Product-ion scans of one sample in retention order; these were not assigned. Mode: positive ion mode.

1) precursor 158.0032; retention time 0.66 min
  78.9973/160
  84.9599/103
  95.0857/12
  97.0077/494
  98.0601/19
  98.0966/20
  102.0914/10
  102.9704/25
  106.9920/801
  112.0757/18
  125.0026/1000
  130.0080/12
  140.0704/13
  148.0181/11
  158.0031/31

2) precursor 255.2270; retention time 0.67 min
  80.9482/32
  85.0286/1000
  85.0649/45
  93.0700/26
  95.0856/21
  107.0857/27
  109.0651/20
  121.1016/25
  135.0809/24
  139.0757/22
  149.0966/22
  153.1587/32
  154.0863/21
  154.9076/21
  177.0905/22
  187.0967/206
  191.1069/40
  195.1012/19
  209.1165/19
  219.1024/23
  237.1114/22
  255.2267/711

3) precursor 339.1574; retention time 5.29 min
  75.0472/40
  91.1138/31
  91.8872/39
  131.0858/42
  142.9387/806
  172.8258/39
  225.9686/40
  321.1675/68
  322.1329/51
  339.1566/1000

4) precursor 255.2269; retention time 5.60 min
  81.0702/11
  85.0286/1000
  85.0650/29
  109.0646/12
  121.1017/11
  149.0970/14
  153.1588/22
  154.0868/15
  168.8942/11
  177.1279/11
  187.0967/221
  191.1071/15
  196.0987/12
  240.1152/33
  255.2267/708

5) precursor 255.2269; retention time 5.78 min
  85.0286/1000
  85.0649/30
  153.1585/29
  187.0968/199
  240.1144/32
  255.2267/719

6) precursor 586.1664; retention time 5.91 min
  103.8934/383
  159.8038/420
  190.1891/422
  357.0510/842
  359.0306/1000
  478.6784/500

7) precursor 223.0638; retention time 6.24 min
  91.0573/53
  95.0603/43
  110.0717/37
  111.0921/43
  112.0870/60
  136.0871/118
  140.1183/56
  144.8846/35
  149.0237/94
  171.1024/41
  177.1136/105
  195.1245/50
  205.1223/45
  207.0320/128
  209.0132/75
  223.0638/1000

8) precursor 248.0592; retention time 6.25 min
  88.9808/29
  91.8869/47
  95.0604/56
  123.0412/32
  124.0877/60
  125.0904/79
  135.0813/36
  137.0820/300
  161.0823/555
  165.0779/85
  179.0929/432
  202.1082/85
  207.0889/61
  220.1190/184
  225.0213/64
  225.0433/1000
  227.0227/179
  229.7397/38
  230.1182/43

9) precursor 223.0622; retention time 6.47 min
  91.0574/56
  91.8896/32
  114.1028/35
  136.0872/41
  149.0239/73
  149.0962/24
  177.1144/45
  207.0331/98
  209.0110/62
  223.0638/1000

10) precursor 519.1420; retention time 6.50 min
  91.0574/271
  91.8890/23
  149.0452/227
  161.1620/21
  167.0556/298
  184.9422/23
  221.0846/31
  225.0443/78
  239.0956/57
  281.0504/111
  283.0312/119
  299.0273/41
  299.0621/1000
  299.0980/28
  344.9767/216
  359.0279/107
  415.0373/80
  429.2476/24

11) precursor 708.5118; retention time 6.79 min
  327.0786/79
  383.1411/225
  439.2036/452
  495.2663/1000
  551.3286/515
  607.3914/391
  663.4537/331

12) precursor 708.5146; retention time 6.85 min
  327.0779/67
  383.1407/212
  439.2037/418
  495.2664/1000
  551.3290/506
  607.3918/438
  663.4543/368

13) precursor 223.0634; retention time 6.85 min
  89.0597/70
  112.0870/131
  122.0717/97
  136.0871/168
  149.0236/155
  177.1139/252
  207.0317/173
  209.0099/115
  223.0638/1000

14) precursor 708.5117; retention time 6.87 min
  251.0470/11
  327.0790/109
  383.1409/286
  383.1903/12
  439.2039/544
  495.2665/1000
  551.3290/504
  607.3921/539
  663.4540/463

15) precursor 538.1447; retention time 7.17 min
  91.0575/51
  149.0451/49
  167.0557/80
  223.0638/695
  225.0432/395
  227.0225/71
  239.0961/27
  281.0511/106
  281.2940/21
  282.2773/84
  283.0314/36
  283.2834/67
  297.0841/44
  299.0620/1000
  299.0978/17
  301.0623/22
  344.9773/38
  359.0291/22
  400.9853/19
  415.0357/28
  418.9958/54
  503.1079/42

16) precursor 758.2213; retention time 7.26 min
  91.0575/299
  91.8893/92
  149.0451/182
  167.0554/271
  201.9971/35
  203.7674/33
  221.0857/90
  225.0439/134
  239.0954/289
  281.0526/142
  285.0124/36
  299.0623/1000
  342.9991/45
  344.9759/164
  355.0718/132
  359.0294/411
  415.0378/137
  429.0901/138
  465.7195/38
  503.1100/111
  643.6107/41

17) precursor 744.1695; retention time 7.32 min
  91.0575/767
  149.0450/384
  167.0555/600
  221.0847/248
  225.0433/230
  239.0953/609
  281.0517/113
  283.0292/108
  285.0095/173
  299.0624/840
  344.9769/153
  355.0712/196
  359.0296/116
  400.9854/182
  415.0352/176
  418.9956/1000
  460.9520/152
  478.9628/100
  489.0595/435
  516.4515/76
  534.9696/325
  552.9827/92

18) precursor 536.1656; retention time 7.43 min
  91.0575/117
  149.0450/160
  167.0555/254
  221.0848/36
  223.0641/37
  225.0432/54
  239.0950/75
  266.9989/17
  281.0509/107
  283.0296/50
  299.0620/1000
  299.0980/18
  336.8034/13
  341.0172/10
  344.9768/170
  359.0294/88
  415.0361/165
  503.1076/50

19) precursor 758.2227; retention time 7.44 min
  91.0575/406
  149.0450/212
  167.0556/369
  221.0845/79
  223.0642/23
  225.0432/184
  227.0226/36
  239.0953/263
  268.9791/22
  281.0515/104
  283.0319/42
  285.0104/97
  299.0620/1000
  324.9871/19
  341.0186/40
  342.9974/36
  344.9773/187
  355.0705/138
  359.0289/399
  415.0366/139
  429.0885/93
  503.1091/74

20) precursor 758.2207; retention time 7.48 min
  91.0575/360
  149.0450/213
  167.0556/317
  221.0847/114
  223.0633/31
  225.0435/193
  227.0224/27
  239.0953/262
  268.9783/34
  281.0510/129
  283.0302/55
  285.0097/95
  299.0621/1000
  324.9875/24
  341.0185/38
  342.9970/38
  344.9771/177
  355.0704/153
  359.0289/425
  415.0366/164
  429.0888/130
  503.1077/66

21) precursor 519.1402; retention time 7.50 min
  91.0574/219
  149.0450/191
  167.0556/320
  221.0849/22
  223.0644/36
  225.0433/57
  227.0232/12
  239.0952/80
  266.9992/22
  281.0507/124
  283.0008/12
  283.0302/89
  285.0107/10
  299.0620/1000
  299.0974/16
  326.9683/16
  344.9769/193
  359.0284/85
  415.0377/104

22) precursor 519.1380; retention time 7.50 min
  91.0575/213
  149.0450/222
  167.0557/329
  221.0840/30
  223.0647/35
  225.0434/56
  239.0955/67
  266.9993/22
  281.0511/112
  283.0305/93
  299.0621/1000
  324.9881/11
  344.9771/189
  359.0292/83
  415.0366/111

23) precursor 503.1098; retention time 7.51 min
  91.0575/258
  149.0451/295
  164.0263/12
  167.0556/476
  182.1439/12
  200.9684/11
  205.7567/14
  221.0848/47
  239.0951/138
  266.9976/13
  281.0507/114
  283.0299/89
  299.0621/1000
  344.9765/273
  359.0289/131
  415.0368/188
  503.1055/17

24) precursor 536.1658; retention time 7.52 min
  91.0574/91
  149.0450/188
  167.0556/250
  221.0846/34
  223.0638/48
  225.0431/41
  239.0951/83
  281.0511/136
  283.0306/57
  297.0830/12
  299.0620/1000
  344.9768/153
  359.0287/98
  415.0370/165
  503.1079/62

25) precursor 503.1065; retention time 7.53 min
  91.0575/282
  91.8877/12
  93.0372/12
  149.0451/294
  167.0557/505
  221.0845/49
  225.0427/12
  238.8275/10
  239.0953/134
  267.0007/18
  281.0508/106
  283.0305/82
  299.0324/16
  299.0622/1000
  341.0183/17
  342.9987/18
  344.9772/286
  359.0287/102
  415.0378/161
  433.0512/11
  503.1069/16

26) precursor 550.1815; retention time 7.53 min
  81.9388/506
  299.0624/1000
  474.3482/644

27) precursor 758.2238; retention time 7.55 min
  91.0575/365
  149.0450/199
  167.0557/296
  221.0853/78
  225.0431/182
  227.0226/32
  239.0952/253
  268.9794/20
  281.0503/105
  283.0309/43
  285.0104/104
  299.0621/1000
  341.0175/30
  342.9975/34
  344.9761/165
  355.0705/151
  358.9838/22
  359.0293/409
  373.0792/22
  415.0370/148
  429.0882/120
  503.1067/85

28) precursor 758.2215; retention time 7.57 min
  91.0575/279
  149.0450/139
  167.0556/285
  221.0848/80
  223.0627/19
  225.0432/197
  227.0232/19
  239.0955/240
  281.0520/115
  283.0313/52
  285.0112/78
  299.0621/1000
  299.0972/22
  341.0181/39
  342.9966/30
  344.9772/141
  355.0703/139
  359.0291/345
  359.0716/26
  415.0381/139
  429.0901/155
  503.1087/85

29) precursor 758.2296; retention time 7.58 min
  91.0575/379
  91.8882/45
  149.0452/178
  167.0556/323
  221.0849/83
  225.0430/213
  227.0230/39
  239.0956/254
  281.0529/142
  283.0309/55
  285.0112/94
  299.0278/35
  299.0621/1000
  341.0190/34
  342.9965/57
  344.9772/156
  355.0703/179
  359.0287/447
  415.0372/161
  418.9934/30
  429.0880/167
  503.1068/99

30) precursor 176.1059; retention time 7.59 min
  81.0448/15
  82.0528/264
  83.0606/18
  86.0239/24
  93.0448/50
  94.0527/161
  95.0605/119
  96.0447/15
  96.0683/20
  97.0761/47
  108.0562/22
  108.0684/49
  109.0396/25
  120.0557/38
  134.0714/412
  135.0792/1000
  136.0746/26
  149.0825/31
  153.0897/75
  159.0667/22
  161.0824/50
  176.1060/646

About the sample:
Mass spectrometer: Q Exactive
Study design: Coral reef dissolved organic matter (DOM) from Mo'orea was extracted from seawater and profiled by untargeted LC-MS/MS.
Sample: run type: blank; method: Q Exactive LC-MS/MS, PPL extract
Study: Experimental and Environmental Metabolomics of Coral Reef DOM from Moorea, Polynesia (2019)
